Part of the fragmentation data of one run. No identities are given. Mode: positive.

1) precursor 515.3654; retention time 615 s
# m/z | intensità
226.9484 | 999
283.2544 | 784
305.1511 | 607
133.0998 | 568
512.5027 | 568
321.1285 | 529
426.9258 | 529
432.9661 | 529
327.1960 | 509
270.9464 | 490
281.9842 | 490
283.0000 | 470
383.1052 | 470
101.0617 | 451
512.4083 | 431
489.7886 | 411
450.1323 | 392
513.5117 | 392
263.9547 | 372
322.0748 | 372
158.9693 | 353
189.0066 | 333
281.2887 | 333
323.2104 | 333
513.3723 | 333

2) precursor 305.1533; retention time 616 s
# m/z | intensità
305.1569 | 999
91.0554 | 124
212.2376 | 102
303.1307 | 77
190.0213 | 71
118.9743 | 46
138.9043 | 43
147.0001 | 43
185.8882 | 43
190.1596 | 41
240.2760 | 38
170.0297 | 37
190.9039 | 37
158.9588 | 34
168.0342 | 31
248.1178 | 31
179.1744 | 25

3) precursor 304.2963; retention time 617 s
# m/z | intensità
304.3007 | 999
212.2327 | 412
190.0237 | 408
91.0554 | 217
151.0056 | 187
213.2485 | 149
242.2915 | 149
87.9741 | 123
155.9679 | 119
191.0251 | 115
244.0376 | 115
287.0998 | 115
189.0125 | 111
259.9039 | 98
90.9769 | 94
158.9621 | 94
302.3046 | 89
169.9608 | 81
214.9984 | 77

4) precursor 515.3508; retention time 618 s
# m/z | intensità
515.3520 | 999
469.3412 | 122
133.0893 | 104
257.2492 | 81
382.0209 | 81
513.3535 | 79
224.9806 | 76
376.9436 | 66
189.0073 | 64
375.7548 | 64
513.5143 | 64
216.9286 | 61
318.2173 | 61
166.0975 | 58
459.2402 | 58
473.0118 | 58
373.0401 | 56
389.9466 | 53
499.3808 | 53
343.2267 | 51
379.9164 | 51
179.0301 | 46
381.7847 | 46
512.4807 | 43

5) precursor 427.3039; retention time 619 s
# m/z | intensità
427.3089 | 999
90.9752 | 333
425.2805 | 284
226.9507 | 138
425.2048 | 123
315.9673 | 106
294.9369 | 86
361.1286 | 86
190.8904 | 77
359.2570 | 77
130.0883 | 75
171.1388 | 75
348.9641 | 75
360.8588 | 66
412.9287 | 66
158.9608 | 63
258.0045 | 63
360.9887 | 60
421.7112 | 60
111.0784 | 57
293.2300 | 52
386.9469 | 52
222.9688 | 46
254.0515 | 46

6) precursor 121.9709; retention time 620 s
# m/z | intensità
83.0549 | 999
103.9580 | 933
105.0681 | 799

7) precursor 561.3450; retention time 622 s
# m/z | intensità
559.3830 | 999
559.5165 | 774
212.0456 | 75
257.0857 | 68
282.2820 | 68
327.3420 | 68
326.1598 | 65
496.9487 | 65
518.8787 | 63
555.0820 | 63
238.1544 | 60
491.9378 | 60
416.9645 | 58
556.3433 | 56
559.1563 | 56
233.0211 | 53
259.0144 | 53
226.9417 | 51
371.1552 | 51
113.1334 | 48
354.9677 | 48
423.9659 | 48
458.2718 | 48
558.4488 | 48
120.9666 | 46
281.2953 | 46
329.2427 | 46
505.3052 | 46

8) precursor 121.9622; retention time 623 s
# m/z | intensità
121.9653 | 999
122.0976 | 19

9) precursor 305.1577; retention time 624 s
# m/z | intensità
305.1568 | 999
212.2389 | 145
190.0242 | 87
91.0533 | 82
258.0041 | 66
220.1439 | 61
303.1484 | 55
168.0221 | 52
241.2698 | 49
247.0944 | 46
80.9462 | 43
170.0264 | 37
275.1808 | 37
206.1853 | 33
90.9774 | 31
214.1192 | 31
87.9797 | 30

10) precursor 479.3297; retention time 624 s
# m/z | intensità
409.0005 | 999
137.0949 | 877
309.9601 | 853
124.9397 | 755
158.9657 | 731
208.9096 | 634
170.0338 | 585
255.1185 | 585
425.9131 | 585
308.1013 | 560
299.2887 | 536
344.8960 | 536
412.9606 | 536
477.3105 | 487
226.9280 | 463
313.0723 | 463
239.1645 | 439

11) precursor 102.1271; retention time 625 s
# m/z | intensità
101.0716 | 999
102.0730 | 368
102.1293 | 214
102.0527 | 55

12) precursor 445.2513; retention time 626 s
# m/z | intensità
445.2457 | 999
443.3311 | 403
443.2934 | 369
399.2310 | 212
375.0593 | 109
401.1140 | 94
354.1545 | 91
443.0706 | 91
242.9209 | 88
311.0133 | 76
115.0537 | 73
107.9535 | 67
144.9834 | 67
233.0251 | 67
371.1922 | 67
399.0758 | 61
400.2454 | 51
440.7526 | 51

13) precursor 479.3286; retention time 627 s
# m/z | intensità
479.3221 | 999
477.3338 | 155
465.4082 | 149
185.8880 | 130
311.1395 | 128
98.9841 | 120
133.0902 | 93
231.1017 | 91
276.0324 | 85
330.9706 | 85
226.9207 | 77
293.1657 | 77
346.9659 | 75
189.0468 | 72
200.0157 | 72
226.9529 | 72
90.9774 | 69
233.9677 | 69
435.9514 | 69
177.0486 | 64
272.9720 | 64
333.0262 | 64
135.0068 | 61
157.0296 | 59
169.1906 | 59
175.0352 | 59
344.2259 | 59
460.2742 | 56

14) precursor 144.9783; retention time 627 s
# m/z | intensità
121.9656 | 999
144.9814 | 272
131.9613 | 126

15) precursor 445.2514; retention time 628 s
# m/z | intensità
443.2969 | 999
443.3366 | 773
399.2564 | 459
399.2245 | 248
369.2386 | 233
146.9139 | 219
132.9879 | 204
342.2038 | 197
87.9752 | 190
300.1179 | 190
380.0565 | 182
309.0681 | 175
255.0106 | 168
376.9362 | 168
383.2395 | 168
219.0620 | 160
174.9369 | 153
231.0493 | 153
162.0480 | 146
378.9711 | 138
243.1203 | 131
90.9730 | 124
400.2414 | 117
404.9783 | 117
442.8756 | 117

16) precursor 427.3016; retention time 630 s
# m/z | intensità
427.3027 | 999
226.9558 | 155
132.9866 | 113
347.2152 | 110
135.1233 | 89
379.1711 | 84
292.9611 | 82
317.0890 | 82
425.1818 | 76
359.1120 | 74
360.0853 | 74
425.3046 | 74
90.9732 | 71
381.3102 | 71
205.1530 | 68
184.8873 | 66
408.9784 | 63
300.9630 | 60
147.0093 | 58
274.0612 | 55
261.0011 | 53
366.1950 | 53
213.0466 | 50
223.9575 | 47
243.8065 | 47
368.3325 | 47
190.9729 | 45
405.2802 | 42

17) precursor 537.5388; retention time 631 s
# m/z | intensità
282.2821 | 999
537.5323 | 741
299.3062 | 337
281.2986 | 252
283.2846 | 152
479.3297 | 149
233.0267 | 126
87.0431 | 100
215.1385 | 100
151.0134 | 97
534.7948 | 94
334.1216 | 91
216.0071 | 88
284.2881 | 82
501.3194 | 82
187.0028 | 79
471.3481 | 79
174.9772 | 76
190.8760 | 76
535.3262 | 76
80.9449 | 73
107.9637 | 70
223.9456 | 70
254.2533 | 70
162.9932 | 67
248.1785 | 67
290.9786 | 67
147.0224 | 64

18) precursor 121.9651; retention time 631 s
# m/z | intensità
121.9653 | 999
103.9554 | 33
98.9467 | 27

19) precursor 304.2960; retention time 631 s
# m/z | intensità
104.0068 | 999
170.0312 | 655
87.9758 | 632
302.2996 | 517
135.0005 | 356
148.9322 | 333
155.9649 | 333
190.0163 | 333
192.0255 | 333
168.0337 | 264
218.1056 | 264
185.1673 | 253
227.1258 | 253
287.1281 | 253
212.2371 | 241
274.1204 | 230
91.0514 | 207

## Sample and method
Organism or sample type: Homo sapiens
Acquired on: maXis
Study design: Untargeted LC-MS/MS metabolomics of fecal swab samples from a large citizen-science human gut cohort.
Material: feces
Extract: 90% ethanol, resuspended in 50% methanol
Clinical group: unhealthy (not otherwise specified)
Project: AmericanGut3K dataset
Accession: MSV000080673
